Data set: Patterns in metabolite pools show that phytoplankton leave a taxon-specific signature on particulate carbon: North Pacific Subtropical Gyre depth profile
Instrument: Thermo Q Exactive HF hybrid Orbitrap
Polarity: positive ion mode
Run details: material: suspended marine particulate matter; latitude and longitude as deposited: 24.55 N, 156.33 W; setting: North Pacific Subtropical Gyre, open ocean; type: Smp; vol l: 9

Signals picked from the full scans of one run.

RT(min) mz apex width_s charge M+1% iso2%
2.36 134.094 5.6e4 3 - - -
2.36 180.120 5.0e4 3 - - -
2.37 197.123 1.4e5 3 - - -
2.37 164.126 2.2e5 3 - - -
2.37 183.988 4.5e4 4 - - -
2.37 171.102 4.3e4 3 - - -
2.37 91.059 4.3e4 108 - - -
2.37 120.085 4.2e4 88 - - -
2.37 158.129 4.0e4 13 - - -
2.38 157.086 6.3e4 12 - - -
2.38 110.522 1.2e5 2 - - -
2.40 116.107 8.4e4 12 - - -
2.40 295.166 5.0e4 5 - - -
2.40 151.092 4.8e4 12 - - -
2.41 123.049 4.7e4 59 - - -
2.42 147.067 4.5e4 8 - - -
2.42 216.096 1.4e5 5 - - -
2.42 347.168 9.8e4 4 - - -
2.44 110.522 1.3e5 4 - - -
2.45 265.155 9.1e4 4 - - -
2.45 183.989 5.1e4 6 - - -
2.45 180.575 5.4e4 7 - - -
2.46 190.073 2.0e5 4 - - -
2.48 127.050 1.8e5 7 - - -
2.48 216.095 1.4e5 3 - - -
2.48 110.522 1.2e5 6 - - -
2.49 387.126 4.4e4 3 - - -
2.51 152.057 1.7e5 4 - - -
2.51 171.102 5.2e4 10 - - -
2.51 153.077 6.0e4 130 - - -
2.53 214.064 6.0e4 5 - - -
2.53 180.575 6.1e4 4 - - -
2.54 216.096 1.5e5 5 - - -
2.54 214.115 6.6e4 27 - - -
2.54 347.168 4.1e4 3 - - -
2.55 127.050 2.1e5 2 - - -
2.55 119.086 4.6e4 177 - - -
2.55 142.052 7.2e4 12 - - -
2.56 245.186 1.4e5 5 - - -
2.57 180.574 4.9e4 6 - - -
2.57 157.086 6.7e4 11 - - -
2.57 183.988 5.7e4 2 - - -
2.58 295.166 7.7e4 5 - - -
2.58 153.066 5.0e4 87 - - -
2.59 290.160 2.8e5 4 1 13 -
2.60 111.045 5.6e5 1 - - -
2.60 113.024 4.8e5 1 - - -
2.60 210.059 3.9e5 186 - - -
2.60 109.029 3.4e5 1 - - -
2.60 141.047 2.5e5 1 - - -
2.60 159.011 2.2e5 1 - - -
2.60 195.088 2.1e5 265 - - -
2.60 115.039 1.7e5 1 - - -
2.60 129.055 1.6e5 2 - - -
2.60 124.040 1.6e5 1 - - -
2.60 216.095 1.6e5 7 - - -
2.60 145.050 1.5e5 1 - - -
2.60 200.038 1.4e5 1 - - -
2.60 109.102 1.2e5 163 - - -
2.60 141.091 1.2e5 120 - - -
2.60 226.053 1.1e5 173 - - -
2.60 153.091 1.0e5 112 - - -
2.60 171.102 7.7e4 3 - - -
2.60 141.055 7.2e4 2 - - -
2.60 157.086 7.1e4 5 - - -
2.60 183.989 6.6e4 2 - - -
2.60 271.227 6.0e4 172 - - -
2.60 97.029 5.8e4 10 - - -
2.60 163.076 5.5e4 138 - - -
2.60 137.065 5.3e4 8 - - -
2.60 181.086 5.1e4 21 - - -
2.60 142.086 5.0e4 111 - - -
2.60 133.086 4.9e4 3 - - -
2.60 135.081 4.6e4 131 - - -
2.60 241.217 4.4e4 100 - - -
2.60 217.107 4.2e4 15 - - -
2.60 197.117 4.2e4 18 - - -
2.60 209.154 4.0e4 41 - - -
2.60 183.138 4.0e4 6 - - -
2.61 206.068 1.2e5 3 - - -
2.61 214.064 7.2e4 58 - - -
2.61 359.134 5.1e4 13 - - -
2.61 143.082 1.9e5 160 - - -
2.61 191.031 4.3e4 3 - - -
2.62 180.575 5.2e4 6 - - -
2.65 170.129 6.2e4 144 - - -
2.65 216.096 1.3e5 11 - - -
2.67 183.989 4.8e4 6 - - -
2.68 123.117 5.3e4 130 - - -
2.68 171.102 5.1e4 5 - - -
2.69 110.522 1.3e5 5 - - -
2.69 255.232 6.2e4 176 - - -
2.69 180.575 3.9e4 2 - - -
2.70 370.695 1.0e5 4 - - -
2.70 142.052 6.3e4 5 - - -
2.70 171.077 4.5e4 108 - - -
2.71 180.575 5.4e4 6 - - -
2.72 171.102 5.7e4 5 - - -
2.72 113.097 4.1e4 63 - - -
2.73 303.142 1.9e5 4 - - -
2.73 281.160 1.2e5 4 - - -
2.73 326.218 9.2e4 4 - - -
2.73 287.190 3.9e4 5 - - -
2.73 298.186 1.0e5 4 - - -
2.75 149.056 4.7e4 126 - - -
2.75 362.151 4.1e4 6 - - -
2.75 216.096 1.3e5 10 - - -
2.76 444.163 6.5e4 5 - - -
2.76 339.165 6.2e4 6 - - -
2.76 356.192 1.9e5 6 1 20 -
2.77 361.147 2.8e5 6 - - -
2.78 388.255 1.4e5 5 - - -
2.78 371.228 7.4e4 4 - - -
2.78 120.024 5.5e4 130 - - -
2.78 399.348 4.0e4 79 - - -
2.78 110.522 1.5e5 3 - - -
2.78 384.223 1.4e5 6 1 20 -
2.78 416.286 5.8e4 4 - - -
2.78 393.210 5.6e4 5 - - -
2.78 142.052 5.6e4 2 - - -
2.79 200.038 8.1e4 2 - - -
2.80 120.981 7.2e4 2 - - -
2.80 183.989 5.6e4 11 - - -
2.80 151.076 4.5e4 81 - - -
2.80 295.166 4.0e4 4 - - -
2.80 142.052 5.4e4 2 - - -
2.82 377.179 1.4e5 7 - - -
2.82 130.134 1.3e5 163 - - -
2.82 185.140 7.7e4 150 - - -
2.82 400.255 5.3e4 7 - - -
2.82 104.090 4.9e4 111 - - -
2.82 226.975 4.4e4 93 - - -
2.82 372.223 1.0e5 7 - - -
2.82 371.102 5.1e4 88 - - -
2.83 110.522 1.3e5 3 - - -
2.83 180.575 4.2e4 5 - - -
2.83 127.051 2.3e5 8 - - -
2.83 101.035 4.7e4 152 - - -
2.84 133.097 3.1e5 141 - - -
2.84 259.152 6.1e4 5 - - -
2.84 160.072 5.0e4 108 - - -
2.84 148.080 3.9e4 88 - - -
2.85 355.197 6.7e4 8 - - -
2.85 142.052 6.4e4 2 - - -
2.85 284.140 5.4e4 4 - - -
2.85 171.102 5.0e4 4 - - -
2.88 132.077 7.2e4 79 - - -
2.89 353.121 4.3e4 5 - - -
2.90 175.072 6.1e4 120 - - -
2.90 130.050 5.8e4 145 - - -
2.91 313.128 7.4e4 6 - - -
2.92 433.030 2.4e5 63 - - -
2.92 216.096 1.5e5 10 - - -
2.92 214.115 7.4e4 39 - - -
2.92 101.097 5.8e4 119 - - -
2.92 110.522 1.2e5 2 - - -
2.93 171.102 4.7e4 5 - - -
2.93 190.119 4.3e4 92 - - -
2.94 145.097 1.6e5 154 - - -
2.94 168.113 1.0e5 147 - - -
2.94 114.067 5.9e5 171 1 4 -
2.94 100.088 4.7e5 175 - - -
2.94 158.093 2.4e5 154 - - -
2.94 157.109 5.5e4 137 - - -
2.95 161.056 6.6e4 129 - - -
2.95 118.050 1.7e5 142 - - -
2.95 237.170 7.2e4 6 - - -
2.95 134.064 4.5e4 11 - - -
2.96 110.522 1.2e5 4 - - -
2.97 106.050 2.0e5 124 - - -
2.97 171.102 4.9e4 2 - - -
2.97 183.988 4.7e4 3 - - -
2.98 266.160 5.9e5 4 1 12 -
2.98 99.045 3.7e5 5 - - -
2.98 272.119 2.3e5 4 - - -
2.98 292.176 5.6e4 4 - - -
3.00 128.107 2.3e5 238 - - -
3.00 188.103 1.1e5 119 - - -
3.00 104.035 1.1e5 121 - - -
3.00 180.160 8.8e4 4 - - -
3.00 183.989 5.9e4 7 - - -
3.01 208.191 1.6e5 4 - - -
3.01 190.032 5.5e4 4 - - -
3.02 359.134 6.7e4 14 - - -
3.02 273.131 4.5e4 4 - - -
3.03 123.044 4.8e4 11 - - -
3.03 151.092 4.6e4 9 - - -
3.03 111.045 4.2e5 1 - - -
3.03 113.024 3.9e5 2 - - -
3.03 127.051 2.8e5 15 - - -
3.03 109.029 2.5e5 1 - - -
3.03 145.050 1.3e5 1 - - -
3.03 150.085 1.3e5 7 - - -
3.03 129.055 1.1e5 1 - - -
3.03 289.129 1.1e5 7 - - -
3.03 92.035 8.7e4 153 - - -
3.03 243.183 8.2e4 6 - - -
3.03 97.029 5.4e4 7 - - -
3.03 171.102 5.1e4 4 - - -
3.03 187.119 4.1e4 85 - - -
